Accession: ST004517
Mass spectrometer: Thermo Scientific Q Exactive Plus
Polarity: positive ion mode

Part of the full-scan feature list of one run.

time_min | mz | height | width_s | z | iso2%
12.58 | 109.022 | 2.6e6 | 71 | - | -
12.58 | 441.372 | 1.4e6 | 5 | 1 | -
12.58 | 115.964 | 1.3e6 | 78 | - | -
12.58 | 468.316 | 1.1e6 | 5 | 1 | -
12.58 | 423.362 | 1.1e6 | 4 | 1 | -
12.58 | 675.312 | 1.1e6 | 4 | - | -
12.58 | 390.358 | 8.0e5 | 3 | - | -
12.58 | 258.279 | 7.3e5 | 5 | - | -
12.58 | 581.405 | 6.9e5 | 4 | 2 | -
12.58 | 255.195 | 6.1e5 | 4 | - | -
12.59 | 371.327 | 8.7e5 | 4 | - | -
12.59 | 559.392 | 6.9e5 | 5 | 2 | -
12.60 | 798.587 | 4.0e6 | 2 | - | -
12.60 | 414.321 | 1.1e6 | 3 | 1 | -
12.60 | 515.365 | 1.1e6 | 5 | 2 | -
12.60 | 537.379 | 1.0e6 | 4 | 2 | -
12.60 | 527.256 | 9.4e5 | 3 | 1 | 70
12.60 | 440.337 | 8.2e5 | 3 | - | -
12.62 | 255.127 | 4.0e6 | 3 | 2 | -
12.62 | 355.263 | 3.5e6 | 3 | 1 | -
12.62 | 408.310 | 3.5e6 | 2 | - | -
12.62 | 486.229 | 2.5e6 | 3 | 1 | -
12.62 | 508.363 | 2.1e6 | 3 | - | -
12.62 | 376.259 | 1.9e6 | 4 | 1 | -
12.62 | 234.613 | 1.9e6 | 3 | 2 | -
12.62 | 265.132 | 1.5e6 | 3 | 2 | -
12.62 | 417.336 | 1.2e6 | 3 | - | -
12.62 | 449.327 | 1.1e6 | 5 | 2 | -
12.62 | 493.352 | 1.0e6 | 5 | 2 | -
12.62 | 243.619 | 1.0e6 | 3 | - | -
12.62 | 471.340 | 9.6e5 | 5 | 2 | -
12.62 | 225.608 | 7.8e5 | 3 | - | -
12.62 | 337.252 | 7.8e5 | 4 | - | -
12.62 | 266.130 | 7.3e5 | 3 | - | -
12.62 | 316.284 | 7.2e5 | 2 | - | -
12.62 | 246.121 | 6.8e5 | 3 | - | -
12.63 | 396.310 | 3.1e6 | 3 | 1 | -
12.63 | 360.310 | 2.5e6 | 3 | 1 | -
12.63 | 704.514 | 7.8e5 | 5 | 1 | -
12.63 | 427.314 | 7.8e5 | 5 | 2 | -
12.63 | 748.540 | 7.3e5 | 5 | 1 | -
12.64 | 437.348 | 3.2e6 | 3 | - | -
12.64 | 294.279 | 2.0e6 | 2 | - | -
12.67 | 326.305 | 1.1e6 | 3 | - | -
12.67 | 660.488 | 8.4e5 | 5 | 1 | -
12.67 | 329.214 | 8.0e5 | 3 | - | -
12.68 | 282.279 | 4.1e6 | 3 | - | -
12.68 | 490.170 | 2.0e6 | 5 | - | -
12.68 | 630.441 | 1.5e6 | 9 | 1 | -
12.68 | 473.144 | 1.4e6 | 4 | - | -
12.70 | 457.367 | 3.7e6 | 3 | 1 | -
12.70 | 439.357 | 3.5e6 | 3 | 1 | -
12.70 | 482.332 | 1.1e6 | 5 | - | -
12.70 | 135.079 | 9.9e5 | 5 | - | -
12.71 | 599.435 | 2.5e6 | 5 | 1 | -
12.71 | 714.492 | 1.3e6 | 4 | - | -
12.71 | 542.352 | 9.8e5 | 11 | 1 | -
12.71 | 588.394 | 7.1e5 | 4 | - | -
12.71 | 566.381 | 6.3e5 | 4 | - | -
12.72 | 649.774 | 4.3e6 | 3 | - | -
12.72 | 429.117 | 3.2e6 | 3 | 1 | -
12.72 | 107.085 | 3.1e6 | 3 | - | -
12.72 | 460.269 | 3.1e6 | 6 | 1 | -
12.72 | 295.117 | 3.0e6 | 3 | - | -
12.72 | 165.076 | 2.9e6 | 2 | - | -
12.72 | 883.332 | 2.3e6 | 2 | - | -
12.72 | 92.037 | 2.2e6 | 98 | - | -
12.72 | 446.144 | 2.2e6 | 4 | 1 | -
12.72 | 133.065 | 2.1e6 | 2 | - | -
12.72 | 511.347 | 2.0e6 | 5 | 1 | -
12.72 | 94.159 | 2.0e6 | 2 | - | -
12.72 | 458.253 | 2.0e6 | 2 | - | -
12.72 | 700.477 | 2.0e6 | 3 | 1 | -
12.72 | 244.074 | 1.8e6 | 5 | - | -
12.72 | 276.095 | 1.8e6 | 2 | 1 | -
12.72 | 97.424 | 1.8e6 | 6 | - | -
12.72 | 171.149 | 1.4e6 | 114 | - | -
12.72 | 236.069 | 1.4e6 | 3 | - | -
12.72 | 490.352 | 1.4e6 | 2 | - | -
12.72 | 264.587 | 1.3e6 | 3 | - | -
12.72 | 858.374 | 1.3e6 | 5 | - | -
12.72 | 335.057 | 1.3e6 | 4 | - | -
12.72 | 321.206 | 1.3e6 | 3 | - | -
12.72 | 256.582 | 1.3e6 | 4 | - | -
12.72 | 621.417 | 1.2e6 | 5 | 1 | -
12.72 | 444.169 | 1.1e6 | 2 | - | -
12.72 | 165.091 | 1.1e6 | 4 | - | -
12.72 | 449.124 | 1.1e6 | 2 | - | -
12.72 | 105.070 | 8.6e5 | 3 | - | -
12.72 | 895.410 | 8.1e5 | 3 | 2 | -
12.72 | 103.801 | 7.7e5 | 2 | - | -
12.72 | 147.065 | 7.2e5 | 2 | - | -
12.72 | 120.025 | 6.9e5 | 49 | - | -
12.72 | 117.070 | 6.6e5 | 2 | - | -
12.72 | 522.355 | 6.1e5 | 5 | - | -
12.72 | 924.412 | 6.1e5 | 3 | - | -
12.72 | 129.054 | 6.0e5 | 3 | - | -
12.74 | 515.135 | 2.3e6 | 5 | 1 | -
12.74 | 556.368 | 1.4e6 | 5 | 1 | -
12.74 | 84.081 | 1.4e6 | 134 | 1 | -
12.74 | 347.221 | 8.6e5 | 2 | - | -
12.74 | 94.046 | 8.5e5 | 3 | - | -
12.74 | 533.328 | 8.4e5 | 5 | 1 | -
12.74 | 500.342 | 7.7e5 | 4 | 2 | -
12.74 | 453.167 | 7.6e5 | 7 | 1 | -
12.74 | 873.396 | 6.4e5 | 5 | 2 | -
12.75 | 478.329 | 8.8e5 | 5 | 2 | -
12.75 | 851.886 | 8.0e5 | 3 | - | -
12.75 | 372.310 | 7.1e5 | 2 | - | -
12.75 | 456.316 | 7.0e5 | 4 | 2 | -
12.75 | 315.253 | 6.1e5 | 5 | - | -
12.76 | 417.336 | 1.8e6 | 4 | 1 | -
12.76 | 468.280 | 1.6e6 | 4 | 1 | -
12.76 | 446.253 | 1.4e6 | 5 | 1 | -
12.76 | 829.372 | 9.9e5 | 5 | 2 | -
12.76 | 807.359 | 8.6e5 | 5 | 2 | -
12.76 | 434.303 | 6.7e5 | 2 | - | -
12.77 | 440.285 | 2.2e6 | 5 | 1 | -
12.77 | 324.289 | 1.6e6 | 3 | - | -
12.77 | 109.522 | 1.1e6 | 67 | - | -
12.77 | 785.345 | 9.4e5 | 5 | 2 | -
12.77 | 763.332 | 9.0e5 | 4 | 2 | -
12.77 | 399.325 | 7.8e5 | 3 | - | -
12.77 | 674.468 | 6.4e5 | 6 | 1 | -
12.79 | 466.352 | 9.4e5 | 4 | 1 | -
12.79 | 431.315 | 9.0e5 | 3 | - | -
12.79 | 779.556 | 6.7e5 | 2 | - | -
12.79 | 741.319 | 6.2e5 | 5 | 2 | -
12.79 | 295.227 | 6.2e5 | 8 | - | -
12.80 | 716.508 | 1.6e6 | 3 | 1 | -
12.80 | 409.342 | 1.4e6 | 3 | - | -
12.80 | 100.510 | 1.4e6 | 78 | - | -
12.80 | 297.242 | 1.1e6 | 3 | - | -
12.80 | 719.307 | 7.0e5 | 3 | 2 | -
12.80 | 632.439 | 5.9e5 | 4 | 2 | -
12.81 | 205.017 | 1.5e6 | 67 | 1 | -
12.81 | 138.995 | 1.4e6 | 50 | - | -
12.81 | 98.014 | 1.1e6 | 70 | - | -
12.81 | 272.295 | 1.1e6 | 12 | 1 | -
12.81 | 286.310 | 9.4e5 | 5 | - | -
12.81 | 610.426 | 6.8e5 | 5 | 2 | -
12.81 | 330.300 | 6.1e5 | 2 | - | -
12.83 | 223.988 | 9.5e5 | 81 | - | -
12.83 | 588.413 | 7.8e5 | 5 | 2 | -
12.83 | 542.278 | 7.7e5 | 4 | 1 | -
12.83 | 586.415 | 6.4e5 | 5 | - | -
12.84 | 99.512 | 3.9e6 | 82 | - | -
12.84 | 329.214 | 1.1e6 | 3 | - | -
12.84 | 566.400 | 9.3e5 | 5 | 2 | -
12.85 | 542.389 | 4.5e6 | 5 | 1 | 22
12.85 | 846.441 | 2.2e6 | 3 | 1 | -
12.85 | 163.990 | 2.1e6 | 62 | - | -
12.85 | 851.396 | 1.8e6 | 3 | 1 | -
12.85 | 522.373 | 1.1e6 | 5 | 2 | -
12.85 | 525.362 | 1.0e6 | 5 | - | -
12.85 | 373.273 | 8.4e5 | 3 | - | -
12.86 | 112.018 | 3.9e6 | 43 | - | -
12.86 | 110.522 | 3.3e6 | 68 | - | -
12.86 | 139.988 | 3.0e6 | 51 | - | -
12.86 | 614.447 | 2.3e6 | 6 | 1 | -
12.86 | 500.360 | 1.2e6 | 5 | 2 | -
12.88 | 454.300 | 4.4e6 | 5 | 1 | 4
12.88 | 440.276 | 2.1e6 | 4 | - | -
12.88 | 398.326 | 1.6e6 | 3 | 1 | -
12.88 | 478.347 | 1.3e6 | 5 | 2 | -
12.88 | 90.507 | 8.4e5 | 72 | - | -
12.88 | 439.364 | 8.1e5 | 2 | - | -
12.89 | 456.334 | 1.6e6 | 5 | 2 | -
12.90 | 244.227 | 3.8e6 | 4 | 1 | -
12.90 | 526.357 | 1.6e6 | 5 | 1 | -
12.90 | 200.995 | 1.4e6 | 15 | - | -
12.90 | 434.321 | 1.0e6 | 5 | 2 | -
12.90 | 415.320 | 7.7e5 | 3 | - | -
12.90 | 572.400 | 6.9e5 | 6 | - | -
12.90 | 270.279 | 6.0e5 | 5 | - | -
12.92 | 762.556 | 8.2e5 | 5 | 1 | -
12.93 | 227.200 | 2.1e6 | 3 | - | -
12.93 | 184.985 | 1.1e6 | 50 | - | -
12.93 | 97.969 | 9.7e5 | 50 | - | -
12.93 | 692.420 | 6.1e5 | 5 | - | -
12.94 | 341.352 | 2.0e6 | 4 | 1 | -
12.96 | 385.342 | 2.4e6 | 3 | 1 | -
12.96 | 316.321 | 2.1e6 | 7 | 1 | -
12.96 | 688.483 | 1.4e6 | 9 | 1 | 9
12.96 | 193.175 | 8.5e5 | 3 | - | -
12.96 | 346.331 | 6.8e5 | 5 | - | -
12.97 | 330.336 | 5.0e6 | 4 | 1 | -
12.97 | 424.341 | 9.4e5 | 3 | - | -
12.97 | 718.530 | 8.0e5 | 6 | 1 | -
12.97 | 529.363 | 7.4e5 | 4 | 2 | -
12.98 | 440.277 | 4.4e6 | 4 | 1 | -
12.98 | 609.159 | 4.0e6 | 2 | 1 | -
12.98 | 374.363 | 1.1e6 | 3 | 1 | -
12.98 | 377.195 | 7.8e5 | 2 | - | -
12.98 | 507.350 | 7.7e5 | 4 | 2 | -
13.00 | 339.268 | 5.0e6 | 3 | 1 | -
13.00 | 488.245 | 3.8e6 | 4 | 1 | 23
13.00 | 213.148 | 2.3e6 | 3 | - | -
13.00 | 657.477 | 1.8e6 | 6 | 1 | 10
13.00 | 247.129 | 1.1e6 | 3 | 2 | -
13.00 | 181.122 | 9.7e5 | 2 | - | -
13.00 | 600.394 | 9.5e5 | 6 | 1 | -
13.00 | 447.218 | 9.3e5 | 3 | - | -
13.00 | 485.337 | 8.9e5 | 4 | 2 | -
13.00 | 466.352 | 8.2e5 | 2 | - | -
13.00 | 382.087 | 7.4e5 | 2 | - | -
13.00 | 450.357 | 6.0e5 | 6 | - | -
13.01 | 540.373 | 1.3e6 | 5 | 1 | -
13.01 | 614.410 | 9.9e5 | 5 | 1 | 70
13.01 | 679.459 | 9.3e5 | 6 | 1 | -
13.01 | 829.654 | 8.8e5 | 2 | - | -
13.02 | 419.351 | 4.9e6 | 3 | 1 | -
13.02 | 401.341 | 3.5e6 | 3 | 1 | -
13.02 | 383.330 | 2.5e6 | 3 | 1 | -
13.02 | 416.355 | 1.4e6 | 3 | - | -
13.02 | 569.389 | 1.1e6 | 7 | 1 | -
13.04 | 286.310 | 1.9e6 | 5 | 1 | -
13.04 | 526.321 | 1.4e6 | 4 | 1 | -
13.04 | 141.983 | 1.1e6 | 74 | - | -
13.04 | 639.447 | 6.0e5 | 4 | 2 | -
13.05 | 314.305 | 4.7e6 | 4 | 1 | -
13.05 | 462.342 | 1.7e6 | 2 | - | -
13.05 | 617.434 | 6.7e5 | 5 | 2 | -
13.05 | 367.368 | 6.1e5 | 3 | - | -
13.06 | 498.327 | 2.5e6 | 5 | 1 | -
13.06 | 108.517 | 7.6e5 | 74 | - | -
13.07 | 356.352 | 2.1e6 | 5 | 1 | -
13.07 | 595.421 | 8.0e5 | 5 | 2 | -
13.07 | 311.221 | 6.7e5 | 5 | - | -
13.09 | 411.358 | 1.5e6 | 3 | 1 | -
13.09 | 573.408 | 1.1e6 | 5 | 2 | -
13.09 | 322.259 | 7.5e5 | 2 | - | -
13.09 | 327.214 | 7.4e5 | 2 | - | -
13.09 | 542.389 | 6.6e5 | 3 | - | -
13.10 | 410.311 | 2.9e6 | 3 | 1 | -
13.10 | 366.285 | 2.6e6 | 3 | - | -
13.10 | 284.295 | 2.3e6 | 4 | 1 | -
13.10 | 454.337 | 1.9e6 | 5 | - | -
13.10 | 551.394 | 1.0e6 | 5 | 2 | -
13.10 | 498.363 | 1.0e6 | 3 | - | -
13.10 | 349.258 | 8.5e5 | 2 | - | -
13.10 | 199.169 | 7.7e5 | 3 | - | -
13.10 | 371.240 | 6.9e5 | 2 | - | -
13.11 | 400.342 | 3.5e6 | 4 | 1 | -
13.11 | 395.279 | 1.9e6 | 3 | 1 | -
13.11 | 529.381 | 1.4e6 | 6 | 2 | -
13.11 | 435.271 | 7.8e5 | 3 | - | -
13.11 | 293.211 | 6.1e5 | 6 | - | -
13.14 | 455.352 | 2.3e6 | 3 | 1 | -
13.14 | 507.368 | 1.5e6 | 6 | 2 | -
13.14 | 437.341 | 1.3e6 | 3 | 1 | -
13.15 | 354.285 | 4.3e6 | 4 | 1 | -
13.15 | 600.431 | 3.9e6 | 5 | 1 | 6
13.15 | 485.355 | 2.0e6 | 5 | 2 | -
13.15 | 399.358 | 9.2e5 | 3 | - | -
13.15 | 256.624 | 8.2e5 | 5 | - | -
13.15 | 394.277 | 7.8e5 | 2 | - | -
13.17 | 672.488 | 1.8e6 | 6 | 1 | -
13.17 | 463.342 | 1.4e6 | 5 | 2 | -
13.17 | 454.292 | 9.0e5 | 3 | - | -
13.17 | 474.248 | 8.0e5 | 5 | - | -
13.17 | 207.017 | 6.7e5 | 73 | - | -
13.17 | 630.441 | 6.2e5 | 6 | 1 | -
13.17 | 424.281 | 6.0e5 | 3 | - | -
13.18 | 584.400 | 1.5e6 | 5 | 1 | -
13.18 | 441.329 | 1.1e6 | 5 | 2 | -
13.19 | 297.232 | 2.6e6 | 3 | 1 | -
13.19 | 580.397 | 6.2e5 | 5 | 2 | -
13.21 | 401.341 | 3.8e6 | 3 | 1 | -
13.21 | 426.357 | 9.6e5 | 3 | 1 | -
13.21 | 311.167 | 9.5e5 | 3 | - | -
13.21 | 349.237 | 7.8e5 | 2 | - | -
13.21 | 365.320 | 6.5e5 | 3 | - | -
13.21 | 165.091 | 6.4e5 | 5 | - | -
13.22 | 415.320 | 3.4e6 | 4 | 1 | -
13.22 | 397.310 | 9.7e5 | 4 | 1 | -
13.22 | 536.371 | 7.4e5 | 5 | 2 | -
13.23 | 468.368 | 4.3e6 | 4 | 1 | 5
13.24 | 279.232 | 2.9e6 | 3 | 1 | -
13.24 | 514.358 | 8.6e5 | 5 | 2 | -
13.24 | 482.332 | 6.6e5 | 3 | - | -
13.26 | 326.692 | 2.9e6 | 3 | 2 | -
13.26 | 276.159 | 2.8e6 | 3 | - | -
13.26 | 291.195 | 2.6e6 | 3 | - | -
13.26 | 475.377 | 2.6e6 | 3 | 1 | -
13.26 | 421.346 | 2.5e6 | 3 | 1 | -
13.26 | 498.393 | 1.4e6 | 3 | - | -
13.26 | 298.310 | 1.2e6 | 5 | 1 | -
13.26 | 616.329 | 1.1e6 | 3 | 1 | -
13.26 | 746.525 | 1.1e6 | 9 | 1 | 14
13.26 | 394.279 | 9.2e5 | 3 | - | -
13.26 | 438.306 | 8.9e5 | 3 | - | -
13.26 | 492.345 | 8.8e5 | 4 | 2 | -
13.26 | 306.179 | 8.7e5 | 3 | 2 | -
13.26 | 399.326 | 8.6e5 | 3 | - | -
13.26 | 658.437 | 7.1e5 | 13 | 1 | -
13.26 | 776.572 | 6.4e5 | 6 | 1 | -
13.27 | 584.363 | 8.5e5 | 5 | 1 | -
13.27 | 470.332 | 7.7e5 | 5 | 2 | -
13.27 | 672.452 | 6.9e5 | 9 | 1 | -
13.30 | 556.404 | 1.3e6 | 5 | - | -
13.30 | 598.415 | 9.0e5 | 5 | 1 | -
13.30 | 275.123 | 6.9e5 | 3 | - | -
13.31 | 196.152 | 1.3e6 | 3 | - | -
13.31 | 715.519 | 8.7e5 | 7 | 1 | 14
13.31 | 624.442 | 7.3e5 | 6 | 2 | -
13.31 | 627.431 | 7.3e5 | 7 | 1 | 14
13.31 | 737.501 | 6.4e5 | 7 | 1 | -
13.32 | 556.369 | 3.3e6 | 5 | 1 | 6
13.32 | 512.379 | 2.5e6 | 5 | 1 | -
13.32 | 448.305 | 1.7e6 | 2 | - | -
13.32 | 602.429 | 9.0e5 | 6 | 2 | -
13.32 | 326.378 | 7.3e5 | 5 | - | -
13.34 | 496.339 | 2.1e6 | 3 | 1 | -
13.34 | 454.337 | 9.7e5 | 2 | - | -
13.34 | 322.259 | 8.1e5 | 3 | - | -
13.35 | 468.353 | 3.8e6 | 4 | 1 | -
13.35 | 643.141 | 3.0e6 | 2 | 1 | -
13.35 | 279.232 | 2.5e6 | 3 | 1 | -
13.35 | 621.159 | 2.1e6 | 2 | 1 | -
13.35 | 366.285 | 1.5e6 | 3 | - | -
13.35 | 410.311 | 1.2e6 | 3 | - | -
13.35 | 580.416 | 1.2e6 | 5 | 2 | -
13.35 | 429.282 | 1.1e6 | 3 | 1 | -
13.36 | 380.300 | 4.4e6 | 3 | 1 | -
13.36 | 385.256 | 1.4e6 | 2 | - | -
13.36 | 383.330 | 1.3e6 | 4 | - | -
13.36 | 363.274 | 1.2e6 | 3 | - | -
13.36 | 558.402 | 1.2e6 | 6 | 2 | -
13.36 | 687.168 | 7.5e5 | 2 | - | -
13.36 | 336.274 | 7.4e5 | 4 | - | -
13.38 | 358.368 | 1.3e6 | 5 | 1 | -
13.38 | 454.389 | 1.1e6 | 3 | 1 | -
13.38 | 365.320 | 6.4e5 | 3 | - | -
13.39 | 536.389 | 1.4e6 | 5 | 2 | -
13.40 | 514.376 | 1.7e6 | 6 | 2 | -
13.40 | 471.339 | 8.6e5 | 3 | 2 | -
13.40 | 413.374 | 7.8e5 | 2 | - | -
13.40 | 263.632 | 7.4e5 | 4 | 2 | -
13.40 | 453.293 | 6.6e5 | 4 | - | -
13.40 | 297.242 | 6.4e5 | 4 | - | -
13.43 | 570.384 | 3.6e6 | 5 | 1 | -
13.43 | 658.473 | 2.8e6 | 6 | 1 | -
13.43 | 492.363 | 1.5e6 | 6 | 2 | -
13.43 | 449.327 | 1.4e6 | 3 | 2 | -
13.43 | 361.235 | 9.9e5 | 3 | - | -
13.43 | 311.164 | 8.9e5 | 3 | - | -
13.44 | 336.543 | 2.4e6 | 3 | 2 | -
13.44 | 599.115 | 2.1e6 | 3 | 1 | -
13.44 | 427.314 | 2.0e6 | 4 | 2 | -
13.44 | 730.530 | 1.4e6 | 7 | 1 | -
13.44 | 577.133 | 7.5e5 | 3 | - | -
13.46 | 357.057 | 2.0e6 | 3 | 2 | -
13.46 | 470.350 | 1.6e6 | 6 | 2 | -
13.46 | 405.301 | 1.3e6 | 2 | 2 | -
13.46 | 642.442 | 1.2e6 | 6 | 1 | -
13.46 | 448.337 | 1.1e6 | 6 | 2 | -
13.46 | 378.570 | 7.4e5 | 3 | 2 | -
13.47 | 114.091 | 5.0e6 | 10 | - | -
13.47 | 433.177 | 3.5e6 | 3 | 1 | 32
13.47 | 235.169 | 2.2e6 | 3 | - | -
13.47 | 792.566 | 1.3e6 | 3 | 1 | -
13.47 | 543.377 | 7.7e5 | 4 | 2 | -
13.47 | 428.373 | 7.3e5 | 3 | - | -
13.47 | 452.321 | 6.9e5 | 3 | 1 | -
13.47 | 565.392 | 6.9e5 | 5 | 2 | -
13.48 | 322.259 | 5.1e6 | 3 | 1 | -
13.48 | 748.540 | 3.1e6 | 3 | 1 | -
13.48 | 327.214 | 2.7e6 | 3 | - | -
13.48 | 249.185 | 2.2e6 | 3 | - | -
13.48 | 540.534 | 1.2e6 | 57 | - | -
13.48 | 305.232 | 1.2e6 | 3 | - | -
13.49 | 295.227 | 4.8e6 | 3 | 1 | -
13.49 | 371.240 | 4.5e6 | 4 | 1 | -
13.49 | 438.297 | 2.4e6 | 3 | 1 | -
13.49 | 586.415 | 1.9e6 | 4 | - | -
13.49 | 349.258 | 1.7e6 | 3 | - | -
13.49 | 317.208 | 1.4e6 | 3 | - | -
13.49 | 277.216 | 1.1e6 | 3 | - | -
13.49 | 630.442 | 9.8e5 | 4 | - | -
13.49 | 521.365 | 8.6e5 | 5 | 2 | -
13.49 | 716.478 | 6.5e5 | 6 | 1 | -
13.51 | 498.363 | 4.2e6 | 4 | 1 | -
13.51 | 542.389 | 3.0e6 | 5 | - | -
13.51 | 415.266 | 2.0e6 | 4 | 1 | -
13.51 | 804.567 | 8.3e5 | 12 | 1 | -
13.51 | 642.405 | 7.9e5 | 5 | 1 | -
13.51 | 414.227 | 7.5e5 | 3 | - | -
13.51 | 393.284 | 6.4e5 | 3 | - | -
13.52 | 614.447 | 9.2e5 | 3 | - | -
13.52 | 459.292 | 9.2e5 | 5 | - | -
13.52 | 665.443 | 8.0e5 | 3 | - | -
13.52 | 499.352 | 7.1e5 | 4 | 2 | -
13.52 | 643.462 | 5.9e5 | 3 | - | -
13.53 | 621.417 | 1.4e6 | 3 | 1 | -
13.53 | 599.436 | 1.3e6 | 3 | 1 | -
13.53 | 477.340 | 8.1e5 | 5 | 2 | -
13.55 | 577.391 | 3.0e6 | 4 | - | -
13.55 | 555.409 | 2.9e6 | 4 | 1 | -
13.55 | 570.420 | 1.4e6 | 3 | - | -
